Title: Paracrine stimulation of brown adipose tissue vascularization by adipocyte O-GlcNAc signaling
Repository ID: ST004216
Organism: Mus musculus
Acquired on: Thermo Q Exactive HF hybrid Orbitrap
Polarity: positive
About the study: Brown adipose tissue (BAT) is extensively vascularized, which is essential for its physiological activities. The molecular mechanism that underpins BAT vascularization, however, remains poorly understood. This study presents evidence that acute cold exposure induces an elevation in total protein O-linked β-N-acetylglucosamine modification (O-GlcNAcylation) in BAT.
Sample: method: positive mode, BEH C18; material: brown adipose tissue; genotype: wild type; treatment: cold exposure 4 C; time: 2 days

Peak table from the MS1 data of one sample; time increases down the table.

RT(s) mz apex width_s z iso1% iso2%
762 290.9256 3.7e5 13 - - -
762 196.9755 3.7e5 16 - - -
762 177.9873 3.4e5 3 - - -
763 76.0758 9.3e5 4 - - -
763 194.9801 8.7e5 15 - - -
763 170.9781 7.1e5 16 - - -
763 132.9433 5.4e5 16 - - -
763 139.9881 5.3e5 15 - - -
763 76.9533 5.0e5 18 - - -
763 180.9805 1.9e6 15 - - -
763 105.0386 5.4e5 15 - - -
763 207.0163 3.4e5 16 - - -
765 177.9880 3.6e5 9 - - -
765 174.9893 4.6e5 13 - - -
766 213.1675 5.6e5 41 - - -
766 159.9694 3.1e6 65 - - -
766 97.0042 9.4e5 13 - - -
766 128.9641 9.4e5 6 - - -
766 128.0708 4.0e5 43 - - -
766 170.1178 3.6e5 11 - - -
767 158.9742 6.9e5 14 - - -
767 163.1119 6.0e5 39 - - -
767 307.0838 4.1e5 13 - - -
767 74.0601 2.0e6 170 - - -
767 280.1049 3.3e5 39 - - -
768 192.9797 2.6e6 11 - - -
768 115.0148 9.3e5 13 - - -
768 207.1593 4.5e6 35 - - -
768 235.9728 3.8e5 13 - - -
768 95.9736 3.3e5 17 - - -
768 205.0160 3.2e5 16 - - -
769 152.0200 4.6e5 41 - - -
769 161.0566 3.4e5 13 - - -
770 254.8566 4.3e5 7 - - -
770 251.1234 3.8e5 4 - - -
770 141.0140 4.4e6 4 - - -
770 196.9959 3.6e5 8 - - -
770 140.0685 3.3e5 5 - - -
770 137.0191 3.3e5 5 - - -
771 109.0242 4.6e6 4 - - -
771 178.9851 4.5e6 15 - - -
771 95.0085 3.9e6 4 - - -
771 153.0504 3.5e6 4 - - -
771 113.0191 2.6e6 4 - - -
771 250.9923 2.0e6 5 - - -
771 413.7855 1.6e6 4 2 43 -
771 421.7716 1.4e6 4 2 50 -
771 788.6165 1.1e6 4 1 52 -
771 139.0348 6.0e5 4 - - -
771 198.9940 5.7e5 6 - - -
771 506.3613 3.8e5 4 - - -
771 145.9546 4.5e6 7 - - -
771 174.9758 4.1e6 6 1 14 63
771 181.9792 2.6e6 6 - - -
771 224.9932 1.6e6 5 - - -
771 183.9762 1.5e6 6 - - -
771 185.9750 9.7e5 6 - - -
771 200.9739 9.2e5 6 - - -
771 425.7688 7.5e5 3 2 42 -
771 286.8827 7.4e5 6 - - -
771 210.9776 6.0e5 5 - - -
771 237.0131 4.9e5 6 - - -
771 240.8811 4.7e5 8 - - -
771 202.9708 4.6e5 6 - - -
771 288.8795 4.6e5 6 - - -
771 296.8738 4.4e5 3 - - -
771 171.9593 4.1e5 5 - - -
771 270.9104 3.7e5 6 - - -
771 204.9695 3.3e5 6 - - -
772 158.9633 4.2e6 5 - - -
772 96.9628 3.1e6 6 - - -
772 143.9507 2.6e6 6 - - -
772 160.9601 2.6e6 4 1 12 55
772 105.9631 2.5e6 5 - - -
772 184.9791 2.0e6 5 - - -
772 152.9510 1.8e6 5 - - -
772 98.9598 1.8e6 6 1 12 63
772 107.9600 1.5e6 6 - - -
772 88.9533 1.3e6 14 - - -
772 186.9759 1.2e6 5 1 16 52
772 167.9636 1.2e6 5 - - -
772 109.9588 1.1e6 6 - - -
772 238.8843 8.4e5 8 - - -
772 169.9605 6.6e5 5 - - -
772 168.9476 6.2e5 6 - - -
772 170.9445 4.9e5 6 - - -
772 222.9975 4.9e5 5 - - -
772 294.8769 4.8e5 3 - - -
772 146.9488 3.7e5 5 - - -
772 120.9432 3.4e5 7 - - -
772 190.9796 3.4e5 5 - - -
772 135.0234 1.8e6 4 - - -
772 153.0340 1.0e6 5 - - -
772 192.9927 7.7e5 4 - - -
772 181.0290 4.5e5 3 - - -
773 153.0704 3.8e6 4 1 5 -
773 121.0078 2.7e6 5 - - -
773 121.0442 2.0e6 4 - - -
773 522.2837 9.9e5 3 - - -
773 280.6185 8.0e5 3 2 27 -
773 570.2835 4.5e5 3 - - -
773 546.2840 3.2e5 3 - - -
773 107.0285 2.9e6 5 - - -
773 163.9769 2.2e6 2 - - -
773 100.5102 6.5e5 4 - - -
773 135.9567 4.0e5 5 - - -
773 136.0620 3.7e5 14 - - -
773 151.0548 3.4e5 5 - - -
774 99.5124 1.4e6 4 - - -
774 157.9781 3.4e5 8 - - -
775 145.9901 5.7e5 24 - - -
775 224.1283 3.5e5 19 - - -
775 93.0129 1.9e6 8 - - -
775 74.9529 7.6e5 29 - - -
775 121.9663 4.5e5 18 - - -
775 148.9535 4.1e5 9 - - -
776 182.0238 4.9e6 5 1 4 -
776 136.9898 1.8e6 7 - - -
776 148.0023 1.0e6 6 - - -
776 102.9682 5.9e5 8 - - -
776 139.9532 4.2e5 6 - - -
776 177.9927 4.1e5 11 - - -
776 117.9916 4.1e5 6 - - -
776 150.9981 3.8e5 7 - - -
776 180.0285 3.3e5 5 - - -
777 135.9820 1.2e6 8 - - -
777 158.9980 1.2e6 9 - - -
777 213.9593 7.5e5 11 - - -
777 166.0128 7.2e5 7 - - -
777 122.9296 5.2e5 3 - - -
777 131.9300 5.1e5 4 - - -
777 113.9639 3.3e6 48 1 5 -
777 117.9713 2.7e6 7 - - -
777 119.9506 2.5e6 13 1 2 -
777 102.9478 2.4e6 8 - - -
777 72.9373 1.0e6 12 - - -
777 103.9557 1.0e6 16 - - -
777 128.9873 7.6e5 11 - - -
778 177.0086 7.2e5 12 - - -
778 153.9925 4.0e5 12 - - -
778 172.9772 3.4e6 3 - - -
778 90.9478 3.0e6 14 1 3 -
778 105.9713 1.1e6 10 - - -
778 281.9120 4.7e5 10 - - -
779 173.0290 1.8e6 18 - - -
779 231.9698 3.5e5 16 - - -
779 90.9479 2.7e6 2 1 3 -
779 196.0032 2.3e6 9 - - -
779 294.9198 1.4e6 10 1 4 -
779 164.9774 1.1e6 18 - - -
779 252.9738 5.1e5 12 - - -
779 348.0703 3.9e5 11 - - -
780 322.0041 5.9e5 8 - - -
780 105.9349 2.1e6 25 - - -
780 89.9400 1.2e6 24 - - -
780 117.9350 8.1e5 22 - - -
781 161.9816 2.8e6 17 1 3 20
781 118.9428 2.3e6 25 - - -
782 133.9662 1.7e6 17 - - -
782 159.0134 1.3e6 25 - - -
782 91.9556 6.2e5 28 - - -
783 147.9659 5.7e5 36 - - -
783 129.9554 4.2e5 15 - - -
783 215.9483 3.5e5 14 - - -
783 163.9726 3.3e5 3 - - -
783 280.9042 3.2e5 26 - - -
783 179.9921 4.5e5 23 - - -
789 191.9720 1.2e6 47 1 6 -
789 163.9658 3.2e5 10 - - -
790 143.9592 1.4e6 5 - - -
794 143.9592 1.3e6 6 - - -
803 128.9509 3.3e6 19 - - -
808 128.9509 3.4e6 5 - - -
810 143.9592 1.1e6 10 - - -
812 177.9562 1.1e6 49 - - -
812 135.9456 5.1e5 23 - - -
812 163.9405 5.7e5 37 - - -
815 128.9509 3.8e6 3 - - -
815 98.9843 1.2e6 42 - - -
820 118.0864 2.5e6 14 - - -
820 114.9717 2.1e6 31 - - -
820 158.9616 2.0e6 16 - - -
820 182.9854 1.5e6 22 - - -
821 190.9878 1.6e6 97 - - -
821 142.9666 1.4e6 88 - - -
821 126.9717 1.4e6 48 1 4 -
821 143.9592 1.2e6 8 - - -
821 130.9666 4.7e5 16 - - -
822 159.9694 2.6e6 8 - - -
822 114.9717 2.1e6 5 - - -
822 158.9616 2.0e6 8 - - -
826 130.9665 4.0e5 2 - - -
828 114.9717 2.1e6 51 - - -
828 128.9509 4.3e6 4 - - -
828 113.9639 2.8e6 6 - - -
828 130.9665 4.3e5 4 - - -
832 158.9616 1.9e6 3 - - -
832 149.9612 3.2e6 24 - - -
838 98.9843 1.1e6 26 - - -
839 84.9598 1.5e6 24 - - -
